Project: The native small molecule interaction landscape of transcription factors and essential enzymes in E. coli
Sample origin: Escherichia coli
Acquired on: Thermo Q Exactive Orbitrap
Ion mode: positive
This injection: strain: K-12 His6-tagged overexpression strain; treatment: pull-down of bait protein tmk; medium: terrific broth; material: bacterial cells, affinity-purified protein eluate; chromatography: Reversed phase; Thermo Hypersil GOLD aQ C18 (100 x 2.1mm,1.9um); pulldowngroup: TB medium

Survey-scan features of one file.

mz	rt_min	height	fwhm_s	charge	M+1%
235.336	7.77	4.3e5	28	-	-
155.154	7.79	1.6e5	18	-	-
242.283	7.81	1.1e7	13	1	16
677.536	7.81	1.4e6	5	1	43
118.089	7.81	9.7e5	19	-	-
693.531	7.81	9.0e5	4	1	54
709.526	7.81	7.2e5	5	-	-
232.086	7.81	2.6e5	51	-	-
258.216	7.81	1.2e5	22	-	-
585.485	7.83	2.0e6	6	-	-
617.475	7.83	7.1e5	4	-	-
601.480	7.83	5.3e5	5	1	34
118.155	7.83	3.5e5	10	-	-
121.130	7.85	1.1e5	14	-	-
146.153	7.87	1.9e5	75	-	-
629.511	7.89	1.1e6	5	-	-
673.538	7.93	6.9e5	5	-	-
258.222	7.95	5.5e5	168	-	-
164.128	7.95	1.7e5	10	-	-
118.156	7.99	1.0e6	17	-	-
292.274	7.99	2.0e5	18	-	-
518.311	7.99	1.7e5	11	-	-
503.400	7.99	1.3e5	17	-	-
279.263	8.01	3.8e5	22	-	-
203.243	8.03	1.2e5	11	-	-
118.087	8.05	7.8e5	10	-	-
199.216	8.05	1.8e5	32	-	-
390.285	8.05	1.8e5	27	-	-
118.259	8.05	1.7e5	64	-	-
954.670	8.05	1.3e5	8	-	-
910.643	8.07	2.0e5	5	-	-
516.472	8.09	3.7e5	5	-	-
895.651	8.09	1.2e5	5	-	-
642.398	8.11	2.7e5	5	1	36
806.597	8.11	2.6e5	8	-	-
850.622	8.11	2.0e5	6	-	-
866.619	8.11	1.8e5	6	-	-
822.591	8.15	1.6e5	6	-	-
249.253	8.15	1.1e5	10	-	-
333.204	8.17	2.0e5	30	-	-
762.570	8.17	1.5e5	6	-	-
450.320	8.17	1.0e5	26	-	-
700.555	8.23	2.1e5	5	-	-
105.138	8.25	1.4e5	15	-	-
182.190	8.25	1.3e5	8	-	-
118.157	8.27	1.0e6	21	-	-
292.180	8.27	1.9e5	77	-	-
121.130	8.27	1.2e5	8	-	-
242.283	8.29	5.4e7	13	1	18
808.576	8.29	3.6e5	5	1	43
142.158	8.29	3.2e5	9	-	-
880.632	8.29	2.7e5	5	-	-
353.207	8.29	2.1e5	41	-	-
780.566	8.29	1.4e5	6	-	-
792.581	8.31	6.6e5	5	1	41
720.524	8.31	4.6e5	6	1	56
764.546	8.31	3.3e5	5	-	-
836.606	8.31	3.2e5	5	-	-
269.185	8.31	1.7e5	21	-	-
704.528	8.33	1.2e6	5	1	39
660.503	8.33	1.1e6	6	1	42
748.554	8.33	8.7e5	6	1	51
676.498	8.33	5.6e5	6	1	44
616.477	8.33	4.1e5	7	1	36
632.472	8.33	3.8e5	6	1	41
425.376	8.35	1.3e5	19	-	-
588.445	8.37	1.4e5	5	-	-
1176.786	8.39	2.1e6	6	1	62
1220.812	8.39	1.3e6	6	-	-
1264.838	8.39	9.9e5	6	-	-
1236.807	8.39	9.2e5	6	1	72
824.576	8.39	8.5e5	6	-	-
1309.891	8.39	7.4e5	6	1	66
1308.864	8.39	6.2e5	5	-	-
1324.859	8.39	4.9e5	5	1	73
1353.918	8.39	4.9e5	6	1	83
1352.891	8.39	3.6e5	5	-	-
502.411	8.39	2.9e5	14	-	-
1397.938	8.39	2.8e5	5	-	-
1368.884	8.39	2.4e5	5	-	-
319.191	8.39	2.2e5	24	-	-
572.450	8.39	1.2e5	6	-	-
1000.682	8.41	5.2e6	5	1	59
956.656	8.41	5.1e6	5	1	56
1044.707	8.41	4.4e6	6	1	52
912.629	8.41	4.0e6	5	1	56
1088.734	8.41	3.9e6	6	1	53
1132.760	8.41	2.9e6	6	-	-
1060.702	8.41	2.7e6	5	1	62
1016.676	8.41	2.5e6	5	1	65
972.650	8.41	2.5e6	5	1	55
1104.728	8.41	2.2e6	6	1	62
868.603	8.41	2.1e6	6	1	63
928.624	8.41	1.8e6	5	1	52
1148.754	8.41	1.7e6	6	1	72
1192.781	8.41	1.4e6	6	1	61
1221.840	8.41	1.1e6	8	1	63
1178.823	8.41	9.8e5	5	1	41
1265.863	8.41	9.6e5	6	1	59
884.597	8.41	9.4e5	6	1	59
